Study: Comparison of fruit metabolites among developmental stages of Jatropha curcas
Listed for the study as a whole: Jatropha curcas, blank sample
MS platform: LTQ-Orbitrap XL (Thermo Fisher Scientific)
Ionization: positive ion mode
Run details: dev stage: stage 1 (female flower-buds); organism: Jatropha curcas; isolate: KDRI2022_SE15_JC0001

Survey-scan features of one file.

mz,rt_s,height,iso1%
818.412,468,1.8e5,-
1103.703,468,6.8e4,-
172.060,470,1.2e5,-
305.008,470,1.0e5,-
204.992,472,4.3e5,-
229.975,472,1.7e5,-
119.090,472,1.2e5,-
593.272,472,8.2e4,92
300.129,473,1.4e5,-
213.185,473,1.0e5,-
1146.754,473,8.9e4,-
756.277,473,6.6e4,-
168.066,473,6.5e4,-
246.019,475,6.0e4,-
263.087,479,7.7e4,-
160.060,481,7.8e4,-
251.016,483,6.7e4,-
177.034,487,2.5e5,-
244.093,489,1.8e5,12
185.117,489,1.2e5,-
1139.652,489,6.6e4,-
218.102,491,1.8e5,-
267.268,491,1.2e5,-
238.092,495,1.4e5,-
141.959,495,1.2e5,-
221.024,501,1.0e5,-
159.102,501,5.9e4,-
278.572,503,6.1e4,-
177.034,505,3.1e5,8
222.097,505,8.2e4,-
219.134,505,7.3e4,-
171.149,506,4.0e5,-
201.993,506,2.2e5,-
227.200,506,1.8e5,-
134.063,506,1.5e5,-
183.102,506,1.1e5,-
272.258,506,1.0e5,22
258.206,506,7.7e4,-
286.274,506,6.5e4,-
286.238,506,6.4e4,-
